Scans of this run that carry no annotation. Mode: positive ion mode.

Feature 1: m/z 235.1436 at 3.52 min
91.055 [0.016], 105.071 [0.027], 119.085 [0.028], 124.077 [0.017], 133.101 [0.020], 143.085 [0.017], 145.101 [0.020], 146.084 [0.035], 147.081 [0.024], 161.096 [0.031], 171.117 [0.017], 173.108 [0.040], 175.074 [0.027], 175.124 [0.049], 188.094 [0.043], 189.089 [0.042], 189.140 [0.027], 190.086 [0.024], 190.122 [0.022], 202.110 [0.032], 203.117 [1.000], 217.048 [0.016], 217.084 [0.019], 217.098 [0.031], 217.134 [0.348], 218.081 [0.017], 218.117 [0.022], 235.144 [0.845]

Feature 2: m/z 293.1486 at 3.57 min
95.049 [0.039], 105.070 [0.031], 109.064 [0.033], 124.076 [0.049], 136.075 [0.033], 138.091 [0.034], 145.101 [0.038], 152.070 [0.077], 159.080 [0.042], 159.117 [0.040], 173.096 [0.036], 187.110 [0.046], 201.088 [0.037], 202.122 [0.059], 204.138 [0.063], 220.096 [0.036], 229.122 [0.041], 230.117 [0.071], 247.105 [0.035], 247.143 [0.080], 248.127 [0.176], 257.130 [0.034], 258.112 [0.034], 261.123 [0.108], 275.101 [0.087], 275.138 [0.302], 276.121 [0.088], 293.149 [1.000]

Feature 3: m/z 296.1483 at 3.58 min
84.081 [0.030], 94.065 [0.172], 121.064 [0.043], 132.080 [0.046], 162.102 [0.037], 164.070 [0.094], 178.086 [0.611], 180.101 [0.037], 204.100 [0.035], 206.081 [0.054], 206.117 [0.029], 218.117 [0.033], 224.091 [1.000], 232.096 [0.073], 232.131 [0.032], 234.111 [0.043], 236.090 [0.030], 236.164 [0.062], 250.106 [0.077], 250.148 [0.028], 260.090 [0.049], 260.128 [0.038], 278.102 [0.159], 278.138 [0.141], 278.174 [0.060], 278.210 [0.055], 279.125 [0.031], 296.151 [0.456]

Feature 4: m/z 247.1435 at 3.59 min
83.050 [0.011], 93.071 [0.011], 97.066 [0.011], 105.071 [0.012], 119.085 [0.013], 125.060 [0.012], 131.086 [0.012], 145.101 [0.013], 159.081 [0.016], 159.116 [0.013], 165.091 [0.011], 173.095 [0.012], 174.116 [0.011], 186.115 [0.018], 187.075 [0.011], 187.112 [0.011], 201.090 [0.011], 201.104 [0.010], 201.139 [0.151], 202.122 [0.010], 203.154 [0.049], 214.110 [0.011], 229.059 [0.011], 229.097 [0.035], 229.133 [0.558], 230.116 [0.011], 232.120 [0.011], 247.144 [1.000]

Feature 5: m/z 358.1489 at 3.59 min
145.100 [0.136], 173.096 [0.127], 187.111 [0.155], 189.091 [0.153], 203.106 [0.179], 215.106 [0.171], 217.085 [0.159], 231.101 [0.345], 233.116 [0.156], 235.096 [0.178], 245.080 [0.124], 249.111 [0.257], 259.096 [0.350], 259.131 [0.173], 263.091 [0.147], 277.107 [0.603], 277.143 [0.189], 281.101 [0.133], 287.091 [0.210], 287.128 [0.175], 295.116 [0.453], 305.102 [0.628], 305.138 [0.301], 322.130 [0.208], 323.113 [1.000], 323.149 [0.333], 340.138 [0.166], 341.122 [0.616]

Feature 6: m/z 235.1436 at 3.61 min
86.096 [0.024], 91.054 [0.024], 105.069 [0.028], 107.085 [0.019], 111.044 [0.021], 119.085 [0.028], 123.044 [0.020], 133.101 [0.024], 143.085 [0.028], 145.101 [0.028], 146.084 [0.031], 147.080 [0.033], 147.116 [0.020], 161.096 [0.047], 173.108 [0.035], 175.074 [0.034], 175.123 [0.041], 188.094 [0.028], 189.089 [0.050], 189.127 [0.020], 189.139 [0.018], 190.086 [0.018], 190.123 [0.023], 203.117 [1.000], 217.050 [0.028], 217.098 [0.057], 217.134 [0.192], 235.145 [0.710]

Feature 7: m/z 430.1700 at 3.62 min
215.106 [0.207], 241.121 [0.176], 243.101 [0.180], 257.116 [0.264], 261.111 [0.186], 275.127 [0.166], 285.111 [0.279], 287.127 [0.219], 289.106 [0.239], 303.121 [0.366], 305.138 [0.163], 313.106 [0.238], 313.142 [0.204], 321.132 [0.188], 331.117 [0.741], 331.153 [0.310], 333.132 [0.163], 335.112 [0.170], 349.091 [0.197], 349.128 [0.795], 359.112 [0.424], 359.149 [0.223], 367.140 [0.324], 377.122 [0.883], 377.160 [0.283], 395.095 [0.186], 395.134 [1.000], 413.144 [0.348]

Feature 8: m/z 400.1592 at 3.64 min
185.096 [0.139], 213.091 [0.164], 215.106 [0.166], 227.107 [0.164], 229.122 [0.193], 231.102 [0.187], 245.118 [0.163], 255.101 [0.165], 257.118 [0.229], 259.098 [0.244], 273.113 [0.311], 275.128 [0.158], 277.109 [0.153], 283.097 [0.154], 291.123 [0.211], 301.108 [0.510], 301.144 [0.351], 305.103 [0.158], 319.118 [0.680], 319.155 [0.246], 329.103 [0.297], 329.140 [0.265], 337.129 [0.520], 347.113 [0.649], 347.150 [0.397], 365.124 [1.000], 365.161 [0.348], 383.130 [0.471]

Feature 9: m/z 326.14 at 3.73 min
124.076 [0.054], 159.117 [0.044], 163.061 [0.047], 173.096 [0.048], 181.072 [0.070], 206.080 [0.054], 208.119 [1.000], 216.101 [0.047], 220.096 [0.047], 234.112 [0.075], 245.117 [0.059], 248.091 [0.143], 250.129 [0.751], 262.107 [0.126], 262.143 [0.053], 263.127 [0.048], 264.122 [0.046], 266.102 [0.160], 273.112 [0.048], 280.116 [0.059], 280.140 [0.375], 290.102 [0.106], 290.139 [0.071], 291.123 [0.111], 308.112 [0.263], 308.149 [0.145], 308.186 [0.075], 309.135 [0.153]

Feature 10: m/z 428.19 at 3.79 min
201.091 [0.192], 215.106 [0.186], 241.122 [0.222], 255.102 [0.187], 259.095 [0.199], 269.116 [0.193], 273.112 [0.204], 283.096 [0.209], 283.132 [0.275], 287.128 [0.194], 301.106 [0.313], 301.142 [0.276], 303.121 [0.186], 311.127 [0.266], 319.117 [0.210], 329.101 [0.427], 329.138 [0.563], 347.112 [0.611], 347.149 [0.376], 357.133 [0.481], 365.122 [0.383], 365.160 [0.223], 375.105 [0.588], 375.144 [0.656], 393.116 [1.000], 393.155 [0.595], 411.119 [0.464], 411.168 [0.264]

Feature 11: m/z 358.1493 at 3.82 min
159.116 [0.119], 161.096 [0.132], 163.075 [0.126], 177.091 [0.118], 187.111 [0.137], 189.090 [0.161], 203.106 [0.179], 215.106 [0.159], 217.085 [0.197], 231.101 [0.331], 233.116 [0.159], 235.096 [0.136], 249.112 [0.218], 259.097 [0.289], 259.131 [0.182], 263.092 [0.145], 277.106 [0.700], 277.142 [0.204], 281.101 [0.124], 287.091 [0.179], 287.127 [0.211], 295.117 [0.481], 305.101 [0.532], 305.137 [0.363], 323.111 [1.000], 323.148 [0.336], 341.122 [0.537], 341.159 [0.161]

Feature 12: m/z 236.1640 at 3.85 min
81.070 [0.007], 93.069 [0.007], 95.085 [0.009], 96.081 [0.022], 105.070 [0.016], 107.085 [0.009], 114.091 [0.042], 119.085 [0.013], 122.096 [0.007], 140.107 [0.010], 150.091 [0.010], 152.107 [0.019], 159.065 [0.080], 162.090 [0.009], 164.107 [0.011], 176.106 [0.017], 176.143 [0.009], 190.085 [0.018], 190.122 [0.046], 190.158 [0.012], 192.101 [0.008], 194.154 [0.014], 204.102 [0.073], 208.169 [0.011], 218.081 [0.033], 218.120 [0.044], 218.153 [0.274], 236.164 [1.000]

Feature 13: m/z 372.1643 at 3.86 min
109.065 [0.135], 171.117 [0.126], 173.096 [0.162], 189.091 [0.136], 203.106 [0.148], 217.122 [0.153], 227.106 [0.192], 229.121 [0.154], 231.101 [0.234], 245.117 [0.250], 249.112 [0.166], 255.101 [0.159], 263.127 [0.185], 273.111 [0.372], 277.107 [0.155], 291.086 [0.160], 291.122 [0.608], 301.106 [0.279], 301.143 [0.194], 309.096 [0.172], 309.132 [0.434], 319.080 [0.127], 319.117 [0.618], 319.153 [0.264], 337.091 [0.224], 337.127 [1.000], 337.164 [0.194], 355.137 [0.522]

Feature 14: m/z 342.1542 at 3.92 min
80.049 [1.000], 83.049 [0.194], 87.044 [0.137], 97.065 [0.152], 98.060 [0.614], 99.080 [0.164], 111.044 [0.178], 118.065 [0.203], 125.059 [0.183], 158.071 [0.308], 159.080 [0.345], 160.075 [0.240], 184.060 [0.149], 192.101 [0.158], 210.112 [0.232], 215.106 [0.148], 233.116 [0.162], 243.101 [0.176], 261.112 [0.334], 279.122 [0.330], 282.133 [0.977], 282.996 [0.276], 289.106 [0.319], 306.098 [0.156], 307.117 [0.610], 307.153 [0.164], 324.145 [0.263], 325.128 [0.500]

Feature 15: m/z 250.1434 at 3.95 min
91.054 [0.009], 96.081 [0.012], 101.060 [0.049], 119.086 [0.015], 121.065 [0.009], 127.075 [0.013], 148.076 [0.009], 150.091 [0.236], 162.090 [0.013], 168.102 [0.013], 176.106 [0.017], 178.123 [0.008], 186.090 [0.014], 188.107 [0.011], 190.085 [0.022], 190.122 [0.022], 204.068 [0.013], 204.101 [0.100], 204.138 [0.039], 206.118 [0.010], 218.117 [0.014], 222.112 [0.014], 232.061 [0.020], 232.097 [0.064], 232.132 [0.221], 232.153 [0.034], 232.172 [0.014], 250.144 [1.000]

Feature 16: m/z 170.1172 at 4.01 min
79.054 [0.383], 81.070 [0.146], 82.065 [0.028], 83.049 [0.040], 83.085 [0.564], 84.081 [0.029], 86.060 [0.133], 91.054 [0.033], 93.070 [0.183], 97.101 [1.000], 100.075 [0.064], 100.112 [0.138], 107.085 [0.901], 109.101 [0.119], 110.060 [0.022], 111.080 [0.063], 112.076 [0.040], 117.070 [0.052], 124.075 [0.029], 124.112 [0.499], 125.096 [0.947], 135.080 [0.422], 138.091 [0.025], 142.122 [0.316], 152.016 [0.033], 152.107 [0.239], 153.091 [0.180], 170.117 [0.994]

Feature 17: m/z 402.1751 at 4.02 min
161.096 [0.177], 203.106 [0.204], 215.107 [0.212], 229.122 [0.207], 243.101 [0.173], 257.117 [0.285], 261.112 [0.256], 275.127 [0.306], 279.122 [0.180], 285.111 [0.241], 289.107 [0.250], 293.138 [0.176], 303.122 [0.639], 307.117 [0.201], 321.096 [0.284], 321.132 [0.778], 325.128 [0.211], 331.116 [0.410], 331.153 [0.199], 339.106 [0.225], 339.143 [0.402], 349.090 [0.220], 349.127 [0.877], 349.164 [0.254], 367.100 [0.333], 367.138 [1.000], 384.194 [0.332], 385.148 [0.299]

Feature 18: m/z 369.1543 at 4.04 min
109.065 [0.434], 147.080 [0.454], 157.101 [0.518], 161.096 [0.447], 171.116 [0.442], 173.096 [0.513], 189.090 [0.501], 199.111 [0.439], 203.106 [0.451], 215.107 [0.438], 217.122 [0.427], 231.101 [0.511], 241.122 [0.613], 245.117 [0.612], 259.133 [0.674], 269.117 [0.523], 273.112 [0.425], 287.091 [0.539], 287.127 [0.936], 291.123 [0.519], 305.102 [0.568], 305.138 [0.797], 315.122 [0.538], 333.133 [0.968], 334.132 [0.468], 351.148 [1.000], 352.142 [0.605], 369.152 [0.777]

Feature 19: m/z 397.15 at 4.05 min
109.065 [0.386], 157.101 [0.383], 173.096 [0.431], 185.096 [0.400], 187.111 [0.379], 199.111 [0.375], 213.091 [0.426], 227.107 [0.435], 231.101 [0.387], 241.121 [0.417], 243.138 [0.458], 245.116 [0.475], 259.132 [0.375], 269.117 [0.530], 271.132 [0.441], 273.112 [0.448], 287.128 [0.886], 297.112 [0.454], 315.122 [1.000], 315.158 [0.380], 333.133 [0.864], 343.117 [0.497], 351.146 [0.506], 361.126 [0.619], 362.125 [0.448], 379.136 [0.864], 380.132 [0.376], 397.150 [0.710]

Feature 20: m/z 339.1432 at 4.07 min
109.065 [0.268], 161.096 [0.297], 173.096 [0.379], 177.090 [0.256], 185.096 [0.245], 187.111 [0.334], 189.091 [0.236], 201.090 [0.315], 203.106 [0.267], 215.106 [0.379], 229.085 [0.236], 229.122 [0.389], 231.100 [0.231], 233.116 [0.246], 247.131 [0.267], 257.116 [0.427], 261.113 [0.244], 275.091 [0.244], 275.128 [0.675], 279.124 [0.282], 285.112 [0.241], 293.140 [0.346], 303.123 [0.544], 307.127 [0.255], 321.097 [0.240], 321.137 [0.719], 322.130 [0.426], 339.146 [1.000]

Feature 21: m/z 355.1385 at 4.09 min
109.065 [0.427], 145.101 [0.359], 147.080 [0.420], 161.096 [0.391], 173.096 [0.435], 185.095 [0.409], 187.111 [0.457], 189.090 [0.439], 199.112 [0.373], 203.106 [0.467], 213.090 [0.367], 217.122 [0.470], 227.107 [0.544], 229.122 [0.410], 231.100 [0.536], 245.117 [0.704], 259.097 [0.372], 263.127 [0.442], 273.111 [0.972], 291.122 [0.849], 301.106 [0.553], 301.143 [0.359], 309.133 [0.386], 319.118 [0.756], 319.154 [0.440], 320.116 [0.420], 337.127 [1.000], 355.135 [0.362]

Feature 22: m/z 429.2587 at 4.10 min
83.049 [0.070], 93.070 [0.072], 95.049 [0.071], 105.070 [0.078], 107.085 [0.078], 109.065 [0.069], 119.085 [0.076], 120.081 [0.055], 121.065 [0.064], 121.101 [0.060], 123.080 [0.064], 124.076 [0.093], 147.117 [0.106], 148.075 [0.113], 166.086 [0.220], 175.111 [0.077], 184.097 [0.062], 192.138 [0.067], 202.108 [0.066], 329.137 [0.060], 347.112 [0.065], 375.227 [0.140], 376.149 [0.076], 393.238 [0.539], 394.117 [0.059], 394.162 [0.082], 411.248 [1.000], 429.256 [0.198]

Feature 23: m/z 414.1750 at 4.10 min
199.112 [0.166], 201.091 [0.167], 229.122 [0.158], 243.137 [0.177], 245.117 [0.176], 269.116 [0.253], 271.132 [0.188], 273.111 [0.228], 287.127 [0.401], 297.111 [0.230], 301.106 [0.180], 305.137 [0.238], 315.122 [0.527], 315.158 [0.230], 319.117 [0.221], 333.095 [0.186], 333.132 [0.625], 343.117 [0.344], 343.154 [0.209], 351.105 [0.172], 351.143 [0.355], 361.127 [0.852], 361.165 [0.274], 379.099 [0.256], 379.138 [1.000], 379.176 [0.175], 397.150 [0.497], 414.176 [0.266]

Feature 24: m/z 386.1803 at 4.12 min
189.090 [0.163], 203.106 [0.165], 217.122 [0.163], 231.101 [0.196], 241.122 [0.178], 243.138 [0.176], 245.116 [0.224], 259.097 [0.220], 259.132 [0.275], 269.117 [0.168], 273.111 [0.193], 277.108 [0.173], 277.140 [0.164], 287.091 [0.190], 287.127 [0.519], 291.122 [0.220], 305.101 [0.504], 305.137 [0.606], 315.122 [0.347], 323.112 [0.371], 323.148 [0.296], 333.096 [0.334], 333.133 [0.809], 333.168 [0.163], 351.106 [0.594], 351.144 [1.000], 369.116 [0.334], 369.154 [0.436]

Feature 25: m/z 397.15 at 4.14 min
83.049 [0.381], 109.065 [0.414], 135.080 [0.369], 157.101 [0.370], 173.095 [0.380], 187.112 [0.390], 199.111 [0.454], 203.106 [0.448], 227.107 [0.473], 231.100 [0.352], 241.122 [0.415], 245.117 [0.515], 255.101 [0.363], 259.132 [0.375], 269.116 [0.470], 273.112 [0.523], 287.127 [0.733], 297.111 [0.485], 305.138 [0.432], 315.122 [0.928], 319.118 [0.381], 333.133 [0.743], 343.117 [0.519], 351.145 [0.439], 361.128 [0.783], 379.138 [1.000], 380.132 [0.392], 397.148 [0.728]

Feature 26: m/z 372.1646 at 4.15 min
159.117 [0.116], 187.111 [0.114], 191.106 [0.108], 201.127 [0.126], 203.106 [0.163], 217.121 [0.150], 227.106 [0.134], 229.122 [0.113], 231.102 [0.161], 245.117 [0.287], 247.132 [0.131], 249.111 [0.139], 255.101 [0.142], 263.127 [0.162], 273.112 [0.387], 273.148 [0.160], 277.107 [0.156], 291.122 [0.538], 291.157 [0.117], 301.106 [0.226], 301.142 [0.170], 309.096 [0.109], 309.132 [0.400], 319.117 [0.656], 319.154 [0.281], 337.127 [1.000], 337.165 [0.215], 355.138 [0.510]

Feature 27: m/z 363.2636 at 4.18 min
95.049 [0.028], 105.070 [0.026], 109.065 [0.031], 119.085 [0.031], 157.101 [0.026], 159.080 [0.030], 171.117 [0.024], 185.096 [0.023], 211.111 [0.038], 215.106 [0.029], 225.090 [0.023], 225.126 [0.024], 243.138 [0.030], 253.124 [0.031], 255.136 [0.027], 257.115 [0.032], 264.195 [0.023], 271.133 [0.039], 281.117 [0.027], 299.129 [0.036], 303.125 [0.028], 317.140 [0.058], 327.124 [0.038], 345.105 [0.032], 345.143 [0.072], 345.178 [0.033], 345.218 [0.056], 363.267 [1.000]

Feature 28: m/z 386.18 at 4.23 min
173.096 [0.141], 187.111 [0.142], 203.106 [0.148], 217.122 [0.195], 231.101 [0.148], 231.137 [0.139], 241.122 [0.181], 245.117 [0.204], 259.097 [0.158], 259.132 [0.324], 261.112 [0.144], 269.117 [0.163], 277.106 [0.174], 287.091 [0.182], 287.127 [0.536], 291.122 [0.203], 305.101 [0.362], 305.137 [0.599], 315.122 [0.342], 323.111 [0.327], 323.148 [0.337], 333.095 [0.237], 333.132 [0.832], 333.168 [0.145], 351.106 [0.488], 351.143 [1.000], 369.115 [0.250], 369.154 [0.483]

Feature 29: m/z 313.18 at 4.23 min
81.070 [0.184], 93.070 [0.168], 95.085 [0.196], 97.010 [0.248], 105.070 [0.159], 107.085 [0.196], 109.101 [0.154], 111.026 [0.259], 113.042 [0.219], 119.085 [0.206], 123.117 [0.194], 131.085 [0.224], 133.101 [0.176], 141.037 [0.384], 145.101 [0.221], 147.117 [0.169], 157.032 [0.348], 159.047 [0.167], 159.117 [0.159], 191.106 [0.146], 203.106 [0.182], 227.110 [0.155], 231.102 [0.181], 249.111 [0.228], 277.106 [0.163], 295.117 [0.196], 295.173 [0.392], 313.184 [1.000]

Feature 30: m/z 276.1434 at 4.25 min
83.086 [0.122], 93.070 [0.057], 107.085 [0.104], 109.101 [0.090], 111.080 [0.172], 120.057 [0.096], 123.116 [0.106], 125.096 [0.066], 127.111 [0.053], 149.096 [0.056], 153.091 [0.137], 155.070 [0.241], 167.106 [0.055], 169.122 [0.269], 171.101 [0.065], 177.091 [0.067], 181.086 [0.073], 195.101 [0.479], 213.112 [1.000], 223.096 [0.129], 230.115 [0.049], 241.107 [0.210], 241.142 [0.069], 244.169 [0.051], 258.109 [0.089], 258.152 [0.046], 258.158 [0.047], 259.117 [0.169]

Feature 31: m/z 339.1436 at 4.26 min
109.065 [0.310], 119.085 [0.282], 145.101 [0.410], 157.101 [0.311], 159.117 [0.353], 161.096 [0.307], 171.117 [0.292], 173.096 [0.425], 187.111 [0.448], 189.091 [0.313], 191.106 [0.302], 201.091 [0.390], 203.106 [0.322], 215.106 [0.497], 229.122 [0.557], 233.116 [0.369], 247.133 [0.323], 257.117 [0.562], 261.114 [0.295], 275.128 [0.783], 285.112 [0.326], 293.139 [0.425], 303.122 [0.710], 303.158 [0.299], 321.100 [0.274], 321.136 [0.754], 322.130 [0.339], 339.145 [1.000]

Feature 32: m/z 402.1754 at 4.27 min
109.065 [0.172], 187.111 [0.197], 203.106 [0.188], 215.106 [0.209], 219.101 [0.170], 233.116 [0.187], 243.101 [0.194], 257.117 [0.256], 259.133 [0.211], 261.112 [0.242], 275.127 [0.434], 285.111 [0.293], 289.107 [0.204], 293.138 [0.222], 303.122 [0.663], 303.158 [0.188], 307.117 [0.262], 321.096 [0.224], 321.133 [0.826], 331.117 [0.418], 331.153 [0.223], 339.107 [0.191], 339.143 [0.378], 349.127 [0.947], 349.164 [0.285], 367.100 [0.210], 367.138 [1.000], 385.148 [0.358]

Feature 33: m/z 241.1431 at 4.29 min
81.070 [0.074], 85.028 [0.192], 93.070 [0.113], 95.049 [0.085], 95.085 [0.077], 101.023 [0.735], 107.085 [0.217], 109.065 [0.151], 121.064 [0.130], 121.101 [0.211], 123.080 [0.109], 123.117 [0.318], 125.096 [0.113], 135.080 [0.111], 139.111 [0.075], 149.096 [0.115], 163.075 [0.098], 163.111 [0.093], 165.091 [0.268], 167.070 [0.098], 177.091 [0.145], 177.127 [0.080], 181.085 [0.118], 195.101 [0.138], 205.122 [0.128], 223.099 [0.130], 223.132 [1.000], 241.143 [0.420]

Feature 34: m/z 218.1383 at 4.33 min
95.085 [0.093], 97.065 [0.248], 113.096 [0.121], 115.075 [0.056], 137.096 [0.016], 143.070 [0.045], 155.106 [1.000], 201.112 [0.132], 218.137 [0.012]

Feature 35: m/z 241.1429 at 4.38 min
81.070 [0.059], 85.028 [0.161], 93.070 [0.052], 95.085 [0.044], 101.023 [0.808], 107.085 [0.144], 109.065 [0.124], 121.065 [0.101], 121.101 [0.146], 123.080 [0.091], 123.117 [0.330], 125.096 [0.086], 135.080 [0.056], 139.111 [0.080], 147.080 [0.045], 149.059 [0.052], 149.096 [0.069], 163.075 [0.049], 163.111 [0.053], 165.091 [0.208], 167.070 [0.071], 177.091 [0.067], 181.086 [0.050], 195.101 [0.060], 205.122 [0.087], 223.096 [0.063], 223.132 [1.000], 241.143 [0.448]

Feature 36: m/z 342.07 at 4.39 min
144.057 [0.051], 145.065 [0.029], 158.072 [1.000], 159.080 [0.785], 160.088 [0.172], 198.975 [0.155], 204.078 [0.374], 214.970 [0.115], 215.106 [0.036], 219.101 [0.027], 222.975 [0.027], 233.117 [0.033], 236.991 [0.125], 238.107 [0.033], 243.101 [0.030], 247.096 [0.034], 255.001 [0.029], 261.112 [0.065], 264.985 [0.048], 279.122 [0.061], 282.995 [0.763], 289.106 [0.059], 289.142 [0.032], 307.117 [0.125], 307.153 [0.049], 324.144 [0.046], 325.128 [0.096], 342.069 [0.183]

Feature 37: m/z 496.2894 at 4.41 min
83.049 [0.023], 84.081 [0.024], 85.065 [0.024], 93.070 [0.037], 95.049 [0.042], 107.085 [0.022], 109.065 [0.032], 112.075 [0.023], 114.091 [0.132], 124.076 [0.032], 137.059 [0.023], 138.091 [0.128], 140.107 [0.032], 147.080 [0.022], 153.055 [0.022], 159.080 [0.051], 166.122 [0.030], 173.096 [0.035], 219.101 [0.070], 226.144 [0.023], 237.111 [0.151], 329.175 [0.023], 347.185 [0.025], 442.258 [0.038], 460.268 [0.329], 461.183 [0.022], 478.279 [1.000], 496.288 [0.024]

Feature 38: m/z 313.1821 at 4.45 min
81.070 [0.175], 83.085 [0.114], 93.070 [0.121], 95.085 [0.182], 97.010 [0.299], 105.070 [0.114], 107.085 [0.136], 109.101 [0.168], 111.026 [0.368], 113.042 [0.272], 115.057 [0.138], 121.101 [0.115], 123.116 [0.195], 125.042 [0.133], 131.085 [0.167], 133.101 [0.129], 141.036 [0.456], 145.101 [0.201], 157.031 [0.351], 159.047 [0.232], 181.104 [0.110], 201.163 [0.134], 227.109 [0.158], 235.151 [0.152], 249.168 [0.120], 277.163 [0.110], 295.172 [0.465], 313.182 [1.000]

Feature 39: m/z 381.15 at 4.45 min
157.101 [0.356], 161.096 [0.311], 173.096 [0.372], 183.116 [0.293], 187.111 [0.355], 199.112 [0.344], 201.091 [0.305], 211.111 [0.302], 213.126 [0.291], 215.107 [0.344], 225.127 [0.297], 229.121 [0.405], 243.137 [0.361], 253.122 [0.362], 255.138 [0.358], 257.116 [0.458], 271.132 [0.611], 275.127 [0.330], 289.143 [0.358], 299.127 [0.714], 303.123 [0.319], 317.138 [0.898], 327.123 [0.346], 335.150 [0.473], 345.133 [0.877], 363.145 [0.955], 364.139 [0.287], 381.154 [1.000]

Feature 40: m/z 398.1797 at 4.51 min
109.065 [0.138], 217.122 [0.148], 229.122 [0.189], 253.122 [0.168], 257.117 [0.203], 271.132 [0.313], 275.128 [0.182], 281.116 [0.135], 289.143 [0.213], 299.127 [0.488], 299.163 [0.154], 301.143 [0.137], 303.121 [0.139], 317.101 [0.207], 317.138 [0.640], 317.174 [0.164], 327.121 [0.250], 335.111 [0.217], 335.149 [0.428], 345.132 [0.646], 345.169 [0.229], 363.105 [0.260], 363.143 [1.000], 363.181 [0.199], 380.173 [0.156], 381.107 [0.171], 381.155 [0.635], 398.178 [0.314]

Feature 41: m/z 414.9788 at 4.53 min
85.028 [0.834], 91.021 [0.429], 95.049 [0.393], 107.085 [0.363], 109.065 [0.371], 113.023 [0.504], 119.085 [0.409], 121.065 [0.351], 123.080 [0.344], 125.060 [0.367], 133.101 [0.336], 135.080 [0.373], 149.096 [0.391], 185.027 [0.808], 191.106 [0.345], 203.037 [1.000], 287.126 [0.358], 305.136 [0.366], 315.122 [0.361], 316.125 [0.337], 333.130 [0.533], 334.134 [0.613], 351.142 [0.504], 352.144 [0.332], 362.130 [0.630], 379.133 [0.516], 380.137 [0.732], 398.149 [0.431]

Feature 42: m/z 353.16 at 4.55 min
109.065 [0.346], 119.085 [0.361], 135.080 [0.345], 145.101 [0.349], 157.101 [0.378], 161.096 [0.363], 171.117 [0.344], 173.096 [0.408], 187.111 [0.393], 189.090 [0.390], 199.111 [0.335], 201.091 [0.391], 201.127 [0.394], 215.107 [0.434], 229.122 [0.544], 243.137 [0.594], 261.111 [0.363], 271.132 [0.775], 275.128 [0.344], 289.107 [0.501], 289.143 [0.675], 299.127 [0.403], 307.118 [0.409], 317.101 [0.332], 317.138 [0.761], 335.112 [0.534], 335.150 [0.901], 353.159 [1.000]

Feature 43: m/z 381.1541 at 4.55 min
109.065 [0.255], 157.101 [0.290], 161.096 [0.255], 171.116 [0.269], 173.096 [0.358], 183.116 [0.255], 185.096 [0.256], 187.112 [0.302], 201.090 [0.261], 203.106 [0.263], 211.112 [0.263], 215.107 [0.336], 229.121 [0.346], 239.106 [0.254], 243.137 [0.266], 253.122 [0.266], 257.117 [0.362], 271.132 [0.446], 275.128 [0.274], 289.143 [0.307], 299.127 [0.545], 317.138 [0.734], 327.122 [0.308], 335.149 [0.366], 345.133 [0.700], 363.143 [0.751], 364.140 [0.285], 381.153 [1.000]

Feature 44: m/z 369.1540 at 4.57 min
109.065 [0.394], 135.080 [0.393], 145.101 [0.447], 157.101 [0.423], 159.116 [0.394], 171.117 [0.428], 173.096 [0.475], 187.111 [0.392], 189.091 [0.357], 199.112 [0.434], 203.106 [0.454], 213.127 [0.397], 217.122 [0.530], 227.106 [0.382], 231.101 [0.383], 231.138 [0.400], 241.122 [0.452], 245.116 [0.634], 259.132 [0.655], 269.116 [0.420], 287.127 [0.894], 305.138 [0.796], 315.121 [0.516], 333.133 [1.000], 334.133 [0.419], 351.144 [0.882], 352.141 [0.386], 369.152 [0.619]

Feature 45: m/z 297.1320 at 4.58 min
83.050 [0.139], 97.065 [0.142], 109.065 [0.098], 119.085 [0.066], 125.059 [0.103], 133.101 [0.057], 137.059 [0.213], 145.101 [0.073], 149.096 [0.061], 159.117 [0.087], 161.096 [0.068], 163.111 [0.065], 173.096 [0.134], 177.091 [0.064], 177.127 [0.069], 187.111 [0.181], 189.128 [0.062], 191.106 [0.195], 205.122 [0.401], 215.106 [0.229], 219.101 [0.102], 233.117 [1.000], 235.132 [0.073], 237.110 [0.061], 251.127 [0.713], 261.111 [0.143], 279.121 [0.341], 297.130 [0.376]

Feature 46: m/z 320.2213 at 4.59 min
79.054 [0.017], 81.070 [0.031], 88.039 [0.019], 91.054 [0.017], 93.070 [0.046], 94.065 [0.016], 95.085 [0.031], 96.081 [0.033], 102.055 [0.020], 105.070 [0.031], 107.085 [0.039], 108.081 [0.015], 109.101 [0.022], 110.096 [0.096], 119.085 [0.027], 121.101 [0.016], 131.085 [0.020], 133.101 [0.027], 136.112 [0.033], 138.091 [0.015], 145.101 [0.027], 152.107 [0.035], 164.107 [0.014], 242.190 [0.060], 260.200 [0.198], 278.211 [0.229], 302.210 [0.063], 320.221 [1.000]

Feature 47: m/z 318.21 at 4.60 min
93.070 [0.018], 95.049 [0.016], 105.070 [0.015], 109.064 [0.015], 148.112 [0.027], 149.096 [0.014], 176.107 [0.430], 177.090 [0.017], 191.106 [0.032], 195.101 [0.021], 209.117 [0.021], 211.132 [0.048], 219.101 [0.033], 223.096 [0.030], 237.111 [0.048], 241.105 [0.020], 247.095 [0.017], 251.092 [0.018], 255.122 [0.161], 265.107 [0.048], 265.143 [0.020], 283.117 [0.068], 283.153 [0.016], 300.126 [0.028], 300.161 [0.020], 300.196 [0.015], 301.126 [0.048], 318.206 [1.000]

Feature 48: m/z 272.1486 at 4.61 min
81.070 [0.034], 90.055 [0.555], 93.070 [0.036], 95.085 [0.100], 109.101 [0.119], 119.085 [0.038], 121.101 [0.041], 123.080 [0.034], 137.096 [0.508], 139.075 [0.174], 149.096 [0.035], 155.106 [0.080], 165.091 [1.000], 177.091 [0.039], 180.101 [0.033], 182.081 [0.133], 183.101 [0.051], 191.106 [0.070], 201.112 [0.031], 208.133 [0.039], 209.117 [0.052], 219.101 [0.050], 226.143 [0.317], 237.112 [0.113], 240.123 [0.065], 254.138 [0.420], 255.122 [0.102], 272.147 [0.137]

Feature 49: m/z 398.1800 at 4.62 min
173.095 [0.131], 229.122 [0.186], 243.137 [0.143], 253.122 [0.143], 255.138 [0.128], 257.118 [0.174], 271.133 [0.286], 273.149 [0.141], 275.128 [0.153], 285.112 [0.114], 289.144 [0.246], 299.128 [0.365], 303.123 [0.158], 317.139 [0.555], 317.174 [0.143], 321.134 [0.126], 327.123 [0.227], 327.159 [0.143], 335.111 [0.129], 335.149 [0.360], 345.133 [0.651], 345.170 [0.229], 363.106 [0.167], 363.144 [1.000], 363.181 [0.172], 380.172 [0.171], 381.154 [0.578], 398.177 [0.210]

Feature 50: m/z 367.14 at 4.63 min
109.065 [0.262], 145.101 [0.285], 157.101 [0.298], 159.080 [0.257], 161.096 [0.286], 168.048 [0.292], 171.116 [0.305], 173.096 [0.269], 187.111 [0.303], 211.112 [0.260], 215.106 [0.440], 229.122 [0.420], 243.100 [0.265], 243.136 [0.281], 257.116 [0.435], 261.111 [0.292], 275.127 [0.415], 285.111 [0.510], 285.148 [0.494], 303.123 [0.638], 303.158 [0.438], 313.143 [0.281], 321.133 [0.428], 331.117 [0.440], 331.154 [0.557], 349.128 [0.821], 349.167 [0.422], 367.137 [1.000]

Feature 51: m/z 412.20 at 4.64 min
201.090 [0.188], 227.106 [0.208], 229.122 [0.197], 243.101 [0.210], 252.159 [0.260], 285.112 [0.302], 285.148 [0.314], 287.127 [0.226], 289.143 [0.208], 295.132 [0.194], 303.121 [0.292], 313.105 [0.223], 313.142 [0.601], 317.138 [0.192], 331.116 [0.507], 331.153 [0.661], 341.138 [0.413], 348.147 [0.187], 349.127 [0.457], 349.165 [0.376], 359.111 [0.399], 359.149 [0.810], 377.121 [0.750], 377.159 [1.000], 380.243 [0.186], 394.145 [0.187], 395.132 [0.569], 395.170 [0.567]
